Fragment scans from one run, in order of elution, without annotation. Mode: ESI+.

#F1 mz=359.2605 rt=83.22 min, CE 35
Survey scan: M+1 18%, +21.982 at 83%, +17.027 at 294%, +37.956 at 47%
151.022[16] / 164.842[11] / 210.878[21] / 233.163[12] / 251.073[21] / 253.035[13] / 265.144[21] / 275.223[18] / 293.233[12] / 310.813[54] / 329.034[18] / 341.710[50] / 342.314[100] / 343.089[16]

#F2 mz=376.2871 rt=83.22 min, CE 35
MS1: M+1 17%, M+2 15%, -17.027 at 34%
169.144[21] / 172.066[8] / 204.894[14] / 226.985[25] / 280.915[23] / 285.140[11] / 318.157[11] / 336.361[9] / 342.213[81] / 346.087[8] / 349.292[33] / 359.282[100] / 360.162[21] / 366.857[35]

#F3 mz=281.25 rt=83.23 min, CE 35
154.982[10] / 163.053[10] / 169.024[16] / 183.009[9] / 189.003[7] / 199.137[15] / 200.010[12] / 203.003[6] / 205.100[9] / 221.037[18] / 225.067[13] / 239.233[30] / 263.235[100] / 272.111[21]

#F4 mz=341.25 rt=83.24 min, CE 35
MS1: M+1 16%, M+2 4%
247.187[5] / 305.308[3] / 323.241[100]

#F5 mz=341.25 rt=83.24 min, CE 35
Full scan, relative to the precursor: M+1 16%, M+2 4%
247.244[3] / 307.261[14] / 325.263[100]

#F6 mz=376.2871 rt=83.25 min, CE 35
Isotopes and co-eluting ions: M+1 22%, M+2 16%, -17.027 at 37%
196.097[16] / 268.184[10] / 289.145[26] / 307.125[5] / 317.301[24] / 328.019[13] / 332.363[6] / 341.123[10] / 342.004[17] / 345.399[7] / 358.717[19] / 360.072[100]

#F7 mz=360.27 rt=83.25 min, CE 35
129.084[7] / 151.049[13] / 195.064[9] / 197.122[7] / 202.911[13] / 209.093[8] / 260.132[6] / 265.242[13] / 275.192[9] / 299.238[12] / 315.285[23] / 325.053[25] / 342.359[100] / 343.251[6]

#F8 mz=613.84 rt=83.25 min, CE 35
229.104[18] / 433.232[23] / 449.286[23] / 455.383[23] / 478.339[34] / 504.976[27] / 513.475[59] / 524.276[18] / 527.801[54] / 541.277[13] / 554.981[29] / 576.814[25] / 596.384[100]

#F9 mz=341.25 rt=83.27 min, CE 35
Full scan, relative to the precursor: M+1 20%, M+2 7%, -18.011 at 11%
323.294[100]

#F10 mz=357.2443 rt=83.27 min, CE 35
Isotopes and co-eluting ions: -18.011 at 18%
265.228[8] / 313.165[3] / 323.144[6] / 341.217[100]

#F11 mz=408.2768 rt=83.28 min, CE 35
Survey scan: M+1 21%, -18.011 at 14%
186.989[19] / 223.004[26] / 245.301[23] / 259.185[25] / 313.267[20] / 323.217[18] / 337.228[18] / 341.354[78] / 355.322[26] / 367.015[36] / 373.027[62] / 385.071[20] / 390.130[100] / 391.175[28]

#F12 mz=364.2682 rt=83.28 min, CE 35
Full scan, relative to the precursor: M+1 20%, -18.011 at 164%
126.933[6] / 155.094[14] / 195.243[42] / 213.072[6] / 219.209[9] / 250.267[8] / 261.104[13] / 275.022[8] / 305.173[55] / 306.242[8] / 307.104[7] / 314.843[6] / 329.124[13] / 346.283[100]

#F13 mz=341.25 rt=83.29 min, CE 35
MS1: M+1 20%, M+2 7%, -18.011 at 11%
169.112[5] / 294.256[4] / 307.338[5] / 325.175[100] / 326.317[3]

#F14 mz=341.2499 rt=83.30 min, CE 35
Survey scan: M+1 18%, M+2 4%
323.289[100]

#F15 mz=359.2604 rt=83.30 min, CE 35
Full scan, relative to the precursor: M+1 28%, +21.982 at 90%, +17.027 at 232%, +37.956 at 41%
251.260[22] / 265.329[5] / 313.144[4] / 341.207[100]

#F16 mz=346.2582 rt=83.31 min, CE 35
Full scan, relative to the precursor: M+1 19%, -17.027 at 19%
134.052[11] / 141.163[14] / 229.040[12] / 235.070[20] / 243.210[12] / 251.145[16] / 259.948[17] / 275.228[35] / 292.885[11] / 296.930[11] / 315.180[17] / 328.188[100] / 329.134[60] / 337.293[13]

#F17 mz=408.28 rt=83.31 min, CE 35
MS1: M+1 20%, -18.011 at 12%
241.269[16] / 257.170[38] / 297.366[38] / 299.230[57] / 323.320[63] / 341.254[100] / 355.162[17] / 358.805[20] / 359.432[23] / 362.107[20] / 372.903[27] / 376.846[29] / 391.311[46] / 399.299[23]

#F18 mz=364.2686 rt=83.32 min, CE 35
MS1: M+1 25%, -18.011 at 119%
122.950[19] / 137.141[26] / 189.204[24] / 199.154[15] / 203.072[30] / 209.000[17] / 253.071[19] / 271.238[12] / 283.880[14] / 305.225[48] / 307.236[12] / 328.087[23] / 346.276[100] / 347.311[97]

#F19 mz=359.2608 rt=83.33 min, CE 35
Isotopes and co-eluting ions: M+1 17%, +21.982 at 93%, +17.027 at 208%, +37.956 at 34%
232.922[3] / 247.191[6] / 251.259[14] / 265.286[16] / 284.112[4] / 323.229[6] / 341.268[100]

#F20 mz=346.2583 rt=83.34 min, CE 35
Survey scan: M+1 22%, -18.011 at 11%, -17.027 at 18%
138.990[13] / 193.073[23] / 209.165[13] / 223.101[19] / 249.211[12] / 251.245[31] / 253.103[16] / 254.158[12] / 275.275[19] / 279.280[35] / 293.236[34] / 314.953[29] / 328.297[100] / 329.234[28]

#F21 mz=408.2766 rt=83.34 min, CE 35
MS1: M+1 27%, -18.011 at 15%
263.279[18] / 269.154[10] / 273.102[9] / 285.350[9] / 313.078[20] / 323.247[31] / 341.328[100] / 355.081[28] / 359.350[18] / 372.130[16] / 372.979[68] / 390.221[88] / 399.178[37] / 406.091[10]

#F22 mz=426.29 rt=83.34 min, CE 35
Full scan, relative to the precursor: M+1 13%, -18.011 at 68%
155.193[8] / 265.185[6] / 281.081[6] / 284.030[10] / 323.993[4] / 328.140[13] / 357.275[5] / 377.276[20] / 379.255[7] / 380.383[15] / 407.656[41] / 408.304[100] / 409.446[8] / 411.383[7]

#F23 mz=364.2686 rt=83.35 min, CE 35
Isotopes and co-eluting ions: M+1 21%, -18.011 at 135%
113.025[9] / 148.996[13] / 185.112[13] / 202.986[18] / 294.279[11] / 305.232[33] / 318.659[13] / 322.209[13] / 328.312[10] / 329.186[9] / 333.203[20] / 346.063[70] / 347.096[100] / 354.799[16]

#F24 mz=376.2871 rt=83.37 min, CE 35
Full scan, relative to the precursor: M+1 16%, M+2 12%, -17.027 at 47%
197.090[6] / 222.037[8] / 295.282[3] / 299.147[7] / 341.333[100] / 345.101[3] / 357.284[4] / 358.050[25] / 359.068[87] / 367.349[10]

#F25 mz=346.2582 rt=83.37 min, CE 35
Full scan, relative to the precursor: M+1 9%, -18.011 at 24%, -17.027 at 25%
140.914[12] / 150.891[12] / 197.141[16] / 205.058[13] / 239.254[15] / 255.000[10] / 275.202[10] / 279.125[38] / 293.192[39] / 297.214[11] / 305.010[10] / 314.996[36] / 328.078[100] / 329.203[85]

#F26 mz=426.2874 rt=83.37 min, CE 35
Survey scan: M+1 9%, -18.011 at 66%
232.977[7] / 242.788[5] / 270.303[41] / 271.328[8] / 311.125[9] / 335.815[5] / 339.380[8] / 363.165[8] / 377.331[7] / 390.231[22] / 391.260[7] / 393.191[4] / 395.209[7] / 408.308[100]

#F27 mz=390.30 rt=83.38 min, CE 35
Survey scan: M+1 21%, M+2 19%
341.246[100] / 355.015[3] / 358.739[4] / 359.432[3]

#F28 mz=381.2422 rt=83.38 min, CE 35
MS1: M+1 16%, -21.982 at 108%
171.054[3] / 200.157[5] / 293.332[4] / 303.026[6] / 335.348[10] / 340.346[4] / 363.351[100]

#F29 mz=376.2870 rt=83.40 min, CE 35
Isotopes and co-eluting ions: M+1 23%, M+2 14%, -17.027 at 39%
136.903[3] / 174.991[5] / 202.183[5] / 211.171[6] / 223.207[12] / 287.056[10] / 298.875[4] / 303.122[3] / 318.151[6] / 327.318[10] / 341.298[100] / 355.820[6] / 356.677[4] / 359.018[43]

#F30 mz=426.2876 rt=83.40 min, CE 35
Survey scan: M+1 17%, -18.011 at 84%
154.909[16] / 202.189[48] / 245.050[16] / 270.231[36] / 309.128[17] / 353.745[12] / 368.225[22] / 390.889[44] / 395.362[13] / 406.660[19] / 407.482[45] / 408.136[100] / 411.404[18] / 424.060[14]

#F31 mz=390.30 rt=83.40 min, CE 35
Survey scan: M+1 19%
341.341[100] / 372.274[3]

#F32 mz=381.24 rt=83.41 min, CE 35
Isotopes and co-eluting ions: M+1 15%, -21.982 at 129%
291.302[6] / 309.090[7] / 336.979[3] / 345.220[4] / 363.241[100] / 364.429[7] / 372.297[4]

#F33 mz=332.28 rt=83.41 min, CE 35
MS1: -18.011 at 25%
99.069[14] / 100.976[16] / 171.017[16] / 227.162[21] / 247.218[22] / 255.265[18] / 265.296[38] / 279.301[73] / 281.891[14] / 283.222[24] / 288.685[25] / 301.095[43] / 314.210[100] / 314.969[31]

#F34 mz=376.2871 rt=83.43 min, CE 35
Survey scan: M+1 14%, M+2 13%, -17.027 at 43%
186.045[4] / 201.131[6] / 210.900[4] / 239.005[6] / 264.214[4] / 277.345[3] / 279.149[6] / 291.172[8] / 314.298[7] / 327.348[13] / 340.121[4] / 341.392[100] / 358.301[11] / 359.192[47]

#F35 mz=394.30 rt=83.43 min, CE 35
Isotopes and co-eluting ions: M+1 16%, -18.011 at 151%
114.939[9] / 230.908[9] / 268.292[10] / 329.059[5] / 341.203[38] / 345.319[20] / 349.306[5] / 353.340[11] / 359.292[5] / 360.391[7] / 363.430[14] / 376.290[100] / 377.388[13] / 386.078[18]

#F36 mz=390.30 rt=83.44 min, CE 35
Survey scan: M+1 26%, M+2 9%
341.376[100] / 358.926[5] / 372.306[3]

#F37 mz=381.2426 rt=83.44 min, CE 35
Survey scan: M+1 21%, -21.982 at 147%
180.042[3] / 291.221[8] / 345.313[4] / 363.280[100] / 372.412[6]

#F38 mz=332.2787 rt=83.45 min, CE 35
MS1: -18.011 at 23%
137.160[6] / 144.009[4] / 149.073[16] / 153.199[5] / 164.889[12] / 171.054[5] / 176.921[6] / 221.209[8] / 253.004[22] / 261.313[56] / 265.287[4] / 273.007[5] / 300.887[13] / 314.776[100]

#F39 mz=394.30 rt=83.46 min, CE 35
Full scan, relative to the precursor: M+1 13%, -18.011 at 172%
121.050[10] / 199.972[21] / 209.172[27] / 212.962[20] / 257.139[15] / 274.903[20] / 297.307[16] / 323.306[10] / 341.328[72] / 363.089[21] / 374.085[15] / 376.348[100] / 377.365[40] / 389.795[15]

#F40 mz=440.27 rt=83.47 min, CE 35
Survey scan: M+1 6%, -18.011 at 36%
153.024[8] / 161.051[16] / 202.210[9] / 207.005[8] / 232.281[10] / 350.303[9] / 365.752[14] / 379.769[9] / 386.957[8] / 397.351[8] / 404.146[19] / 420.999[22] / 422.191[100] / 423.391[12]

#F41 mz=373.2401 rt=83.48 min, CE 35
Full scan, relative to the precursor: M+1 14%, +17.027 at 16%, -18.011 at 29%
161.130[7] / 174.985[9] / 199.939[12] / 211.190[12] / 227.258[8] / 265.116[31] / 281.258[14] / 285.226[7] / 337.355[15] / 354.318[15] / 355.389[100] / 356.381[9] / 358.319[11] / 364.778[15]

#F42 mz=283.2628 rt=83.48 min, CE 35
107.017[5] / 108.883[7] / 134.856[8] / 136.958[7] / 169.144[6] / 204.836[7] / 209.062[3] / 213.058[6] / 219.216[18] / 236.921[6] / 247.097[29] / 252.127[4] / 265.207[100] / 274.274[4]

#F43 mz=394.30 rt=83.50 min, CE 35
122.005[13] / 161.166[5] / 231.261[6] / 267.245[16] / 276.807[8] / 290.037[7] / 317.270[9] / 324.967[6] / 341.423[100] / 345.334[5] / 349.134[22] / 350.042[12] / 375.815[36] / 383.911[23]

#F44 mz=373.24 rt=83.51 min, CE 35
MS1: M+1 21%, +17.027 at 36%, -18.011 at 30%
169.139[19] / 238.995[19] / 255.028[21] / 279.142[32] / 281.250[28] / 283.135[100] / 309.214[35] / 312.232[26] / 313.229[20] / 331.401[23] / 332.283[34] / 343.197[46] / 354.413[32] / 355.334[87]

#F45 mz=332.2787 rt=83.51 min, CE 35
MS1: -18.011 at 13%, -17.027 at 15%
154.851[18] / 168.798[17] / 173.090[57] / 183.076[20] / 225.776[26] / 236.836[48] / 252.906[16] / 272.187[24] / 283.267[16] / 301.019[21] / 313.984[96] / 315.227[100] / 316.939[18] / 320.310[20]

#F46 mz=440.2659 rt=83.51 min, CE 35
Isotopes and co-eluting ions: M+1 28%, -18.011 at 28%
180.925[12] / 277.136[11] / 307.348[9] / 337.943[13] / 366.039[9] / 375.189[9] / 386.995[9] / 394.379[9] / 395.302[14] / 399.125[21] / 412.327[13] / 421.680[48] / 422.329[100] / 423.210[13]

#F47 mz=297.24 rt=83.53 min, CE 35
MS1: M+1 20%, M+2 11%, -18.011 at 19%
197.114[5] / 211.206[4] / 225.218[3] / 239.198[12] / 243.144[12] / 255.306[3] / 261.128[7] / 279.219[100]

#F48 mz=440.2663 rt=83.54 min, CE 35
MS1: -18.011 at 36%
257.152[92] / 287.979[36] / 316.293[34] / 350.291[27] / 352.123[37] / 369.279[61] / 372.965[81] / 376.206[44] / 384.079[48] / 393.328[100] / 394.388[62] / 399.206[32] / 421.999[52] / 423.273[42]

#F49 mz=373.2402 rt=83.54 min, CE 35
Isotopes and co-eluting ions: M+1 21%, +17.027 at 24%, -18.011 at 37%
132.901[5] / 158.876[12] / 184.847[6] / 187.025[7] / 279.222[13] / 283.091[6] / 294.171[8] / 309.985[7] / 313.104[12] / 327.352[6] / 331.290[12] / 337.285[38] / 355.227[100] / 356.380[9]

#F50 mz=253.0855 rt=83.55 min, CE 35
139.094[9] / 142.901[6] / 151.055[23] / 151.985[8] / 169.109[8] / 173.007[9] / 175.013[6] / 179.088[6] / 195.189[16] / 207.262[13] / 211.200[13] / 217.102[32] / 225.142[21] / 235.010[100]

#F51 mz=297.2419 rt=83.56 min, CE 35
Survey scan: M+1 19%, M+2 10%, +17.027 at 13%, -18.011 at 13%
169.183[4] / 196.991[7] / 211.225[4] / 225.021[4] / 237.196[6] / 239.211[5] / 243.027[9] / 255.208[3] / 261.011[15] / 279.116[100]

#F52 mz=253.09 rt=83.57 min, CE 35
109.021[10] / 149.091[4] / 150.998[38] / 170.172[4] / 179.002[15] / 193.130[17] / 197.160[9] / 198.799[9] / 207.193[8] / 216.904[26] / 223.050[8] / 225.247[10] / 235.176[100] / 238.189[6]

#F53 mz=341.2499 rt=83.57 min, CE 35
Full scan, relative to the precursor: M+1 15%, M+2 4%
247.276[3] / 293.176[7] / 306.359[4] / 311.246[10] / 323.223[11] / 324.311[100]

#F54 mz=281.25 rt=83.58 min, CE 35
109.135[4] / 121.011[6] / 149.036[8] / 150.967[14] / 183.149[12] / 193.189[8] / 196.909[12] / 199.106[4] / 222.805[6] / 225.231[10] / 233.101[4] / 239.266[7] / 245.286[56] / 263.282[100]

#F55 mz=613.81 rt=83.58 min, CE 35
295.856[58] / 353.238[69] / 356.941[37] / 386.430[81] / 442.695[50] / 492.206[28] / 541.133[69] / 553.168[100] / 554.474[53] / 560.458[30] / 567.612[36] / 581.336[35] / 595.531[49] / 596.205[47]

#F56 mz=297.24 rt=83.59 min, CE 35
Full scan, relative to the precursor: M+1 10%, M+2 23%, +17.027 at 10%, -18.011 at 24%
197.126[5] / 225.170[5] / 237.139[5] / 239.187[8] / 243.055[9] / 261.201[7] / 279.142[100]

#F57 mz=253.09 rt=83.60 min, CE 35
107.065[8] / 119.027[12] / 127.074[5] / 145.048[17] / 148.969[6] / 151.013[53] / 151.924[8] / 174.895[20] / 190.827[6] / 193.060[11] / 198.937[9] / 217.255[55] / 224.007[5] / 235.125[100]

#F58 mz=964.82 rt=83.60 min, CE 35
493.432[88] / 621.479[100] / 664.999[69] / 811.219[91] / 945.884[67] / 947.578[80]

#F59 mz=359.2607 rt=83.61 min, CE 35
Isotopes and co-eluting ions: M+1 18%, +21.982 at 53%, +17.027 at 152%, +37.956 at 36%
165.020[8] / 177.054[12] / 195.170[8] / 225.127[8] / 248.081[8] / 251.184[25] / 252.178[18] / 275.178[9] / 310.779[27] / 324.999[31] / 329.096[11] / 330.351[8] / 342.254[100] / 343.164[14]

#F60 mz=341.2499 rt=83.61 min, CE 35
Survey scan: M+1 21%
266.246[3] / 293.171[12] / 306.299[7] / 311.234[8] / 323.354[18] / 324.312[100] / 325.295[4]

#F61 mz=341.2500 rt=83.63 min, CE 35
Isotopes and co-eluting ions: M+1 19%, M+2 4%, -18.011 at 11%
307.225[8] / 325.218[100]

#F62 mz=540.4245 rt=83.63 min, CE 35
283.300[4] / 340.411[100] / 522.302[7] / 523.413[6]

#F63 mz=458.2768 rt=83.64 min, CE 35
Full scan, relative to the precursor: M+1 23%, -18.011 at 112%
310.146[71] / 409.428[100] / 413.849[14] / 439.249[32] / 441.444[39] / 443.406[37]

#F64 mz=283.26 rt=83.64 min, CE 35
96.957[3] / 100.945[5] / 109.022[4] / 121.097[4] / 135.031[6] / 154.871[5] / 165.052[6] / 185.034[4] / 211.122[6] / 225.067[11] / 237.183[5] / 247.218[28] / 255.051[3] / 265.280[100]

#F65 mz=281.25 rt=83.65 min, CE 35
161.102[5] / 163.063[8] / 179.015[5] / 182.184[8] / 197.141[7] / 199.243[10] / 203.143[6] / 221.092[14] / 223.280[6] / 225.100[26] / 245.201[50] / 260.877[9] / 263.226[100] / 272.102[12]

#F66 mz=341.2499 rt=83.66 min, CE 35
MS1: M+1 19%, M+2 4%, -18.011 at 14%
323.297[100]

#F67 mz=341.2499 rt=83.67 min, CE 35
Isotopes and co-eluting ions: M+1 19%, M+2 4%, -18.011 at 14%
307.218[8] / 325.223[100]

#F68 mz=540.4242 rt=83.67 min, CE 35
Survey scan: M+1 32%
178.085[4] / 283.172[8] / 340.421[100] / 366.336[4] / 422.402[7] / 464.429[5] / 523.279[14]

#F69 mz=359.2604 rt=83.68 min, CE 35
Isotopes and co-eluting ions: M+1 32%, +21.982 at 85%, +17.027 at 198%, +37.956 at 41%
152.902[10] / 161.101[9] / 166.215[12] / 251.175[31] / 252.161[15] / 275.120[24] / 293.152[12] / 304.951[11] / 310.063[10] / 311.125[34] / 325.033[24] / 329.011[28] / 342.339[100] / 343.156[14]

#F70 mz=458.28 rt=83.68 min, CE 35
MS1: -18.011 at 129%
187.003[10] / 208.147[13] / 211.168[11] / 228.950[14] / 390.445[17] / 402.884[12] / 409.266[33] / 410.226[16] / 412.398[57] / 422.904[27] / 427.251[30] / 439.336[41] / 440.229[100] / 449.305[16]

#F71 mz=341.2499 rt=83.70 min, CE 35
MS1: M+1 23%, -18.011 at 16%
161.077[4] / 323.271[100]

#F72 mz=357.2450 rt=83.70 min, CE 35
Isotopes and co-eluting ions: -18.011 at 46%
251.290[25] / 265.315[16] / 323.023[6] / 341.366[100]

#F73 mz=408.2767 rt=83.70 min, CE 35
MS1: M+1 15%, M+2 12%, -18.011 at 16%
151.068[16] / 203.040[17] / 236.043[33] / 264.065[20] / 299.073[35] / 300.014[13] / 313.156[38] / 323.357[71] / 341.214[100] / 348.216[15] / 372.808[39] / 377.321[47] / 389.869[40] / 391.200[80]

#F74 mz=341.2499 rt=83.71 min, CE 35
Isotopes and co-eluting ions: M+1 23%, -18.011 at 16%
307.184[5] / 325.231[100]

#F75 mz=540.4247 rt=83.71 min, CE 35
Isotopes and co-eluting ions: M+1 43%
340.410[100] / 522.318[5] / 523.168[4]

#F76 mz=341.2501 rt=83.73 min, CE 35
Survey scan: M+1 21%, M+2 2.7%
245.283[4] / 323.280[100]

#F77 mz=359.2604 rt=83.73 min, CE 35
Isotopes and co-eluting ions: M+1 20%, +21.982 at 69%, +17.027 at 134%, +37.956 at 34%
122.959[45] / 151.090[19] / 197.010[75] / 209.118[14] / 251.283[28] / 265.232[100] / 305.242[74] / 313.331[71]

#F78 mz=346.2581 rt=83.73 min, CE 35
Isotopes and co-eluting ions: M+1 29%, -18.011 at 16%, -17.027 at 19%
126.902[24] / 196.021[23] / 197.239[19] / 239.158[26] / 253.319[23] / 261.286[16] / 263.927[18] / 275.291[78] / 278.210[25] / 279.187[34] / 310.900[69] / 315.282[65] / 328.135[100] / 329.166[90]

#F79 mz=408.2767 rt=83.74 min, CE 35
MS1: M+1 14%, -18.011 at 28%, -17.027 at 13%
139.045[15] / 173.044[11] / 254.932[10] / 265.047[24] / 273.280[9] / 281.145[13] / 313.141[10] / 341.326[95] / 355.185[18] / 359.008[11] / 363.743[9] / 373.155[20] / 390.296[100] / 391.165[26]

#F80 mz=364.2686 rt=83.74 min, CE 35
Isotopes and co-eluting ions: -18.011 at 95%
119.083[11] / 141.108[19] / 150.942[24] / 185.137[16] / 197.790[18] / 199.238[37] / 203.203[12] / 215.019[13] / 216.918[21] / 297.183[15] / 305.169[29] / 328.399[21] / 346.195[89] / 347.089[100]

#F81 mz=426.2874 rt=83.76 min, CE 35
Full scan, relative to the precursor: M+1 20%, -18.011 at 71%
174.152[5] / 337.041[6] / 346.411[14] / 380.315[4] / 390.863[4] / 395.314[14] / 402.978[6] / 408.184[100] / 418.338[20]

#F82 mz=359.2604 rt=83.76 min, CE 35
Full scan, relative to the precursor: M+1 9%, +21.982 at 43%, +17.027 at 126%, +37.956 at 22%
251.258[16] / 265.311[12] / 315.260[5] / 323.356[4] / 341.333[100]

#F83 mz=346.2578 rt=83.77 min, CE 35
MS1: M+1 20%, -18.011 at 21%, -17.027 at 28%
211.158[19] / 237.217[12] / 251.154[23] / 269.267[15] / 279.292[38] / 284.289[23] / 293.361[18] / 309.289[17] / 310.296[25] / 311.030[14] / 315.298[20] / 327.233[20] / 328.248[100] / 329.068[50]

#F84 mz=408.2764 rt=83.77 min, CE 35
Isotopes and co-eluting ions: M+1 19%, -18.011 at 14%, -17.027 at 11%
149.054[6] / 155.065[6] / 203.125[7] / 212.017[7] / 215.102[5] / 246.166[9] / 323.287[22] / 341.353[53] / 343.022[14] / 358.707[12] / 373.436[13] / 382.886[13] / 390.128[100] / 391.027[18]

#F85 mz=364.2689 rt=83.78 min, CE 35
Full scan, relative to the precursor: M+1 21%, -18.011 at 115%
110.942[15] / 133.015[43] / 212.156[24] / 249.016[18] / 266.155[20] / 283.260[16] / 288.148[33] / 305.219[36] / 312.708[61] / 315.966[29] / 329.148[44] / 334.952[19] / 346.324[100] / 355.875[27]

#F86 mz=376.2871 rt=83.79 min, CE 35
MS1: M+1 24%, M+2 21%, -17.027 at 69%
138.898[4] / 214.885[5] / 220.138[6] / 236.220[7] / 285.112[9] / 294.931[5] / 322.034[7] / 326.299[4] / 327.144[10] / 341.234[100] / 342.035[9] / 358.736[29] / 359.344[32] / 366.705[7]

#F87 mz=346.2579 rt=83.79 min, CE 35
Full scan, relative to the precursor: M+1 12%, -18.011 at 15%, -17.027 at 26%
169.051[15] / 209.167[15] / 232.973[12] / 251.078[20] / 269.248[20] / 275.229[16] / 279.227[46] / 293.325[37] / 295.329[16] / 296.975[17] / 310.274[13] / 314.887[22] / 328.191[100] / 329.094[47]

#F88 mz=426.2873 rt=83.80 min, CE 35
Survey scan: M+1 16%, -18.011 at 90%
155.021[3] / 195.209[5] / 245.807[4] / 314.011[4] / 320.666[4] / 355.409[7] / 367.744[4] / 370.325[4] / 377.454[9] / 395.139[8] / 407.476[16] / 408.125[100] / 409.052[12] / 411.365[13]

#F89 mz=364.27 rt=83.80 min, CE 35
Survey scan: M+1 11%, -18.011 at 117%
138.021[27] / 138.829[76] / 153.198[41] / 223.075[15] / 264.897[15] / 277.276[57] / 305.169[48] / 311.198[13] / 335.832[17] / 346.099[74] / 347.126[100]

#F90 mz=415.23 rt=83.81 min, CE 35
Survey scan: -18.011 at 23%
140.926[21] / 227.973[16] / 243.109[23] / 243.947[18] / 249.821[17] / 298.319[26] / 327.163[72] / 328.343[27] / 354.686[28] / 368.947[15] / 379.370[26] / 396.669[51] / 397.360[100] / 398.165[19]

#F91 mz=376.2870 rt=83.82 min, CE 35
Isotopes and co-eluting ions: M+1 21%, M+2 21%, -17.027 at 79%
116.864[5] / 170.882[6] / 178.999[6] / 254.916[5] / 285.253[7] / 291.101[8] / 295.248[11] / 327.362[34] / 330.274[11] / 341.155[100] / 345.238[9] / 357.228[7] / 358.325[40] / 359.119[86]

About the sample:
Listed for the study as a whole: food metagenome, blank sample
Acquired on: LTQ-FT (Thermo Fisher Scientific)
This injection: organism: food metagenome; food: Lactic acid bacteria beverages
Dataset: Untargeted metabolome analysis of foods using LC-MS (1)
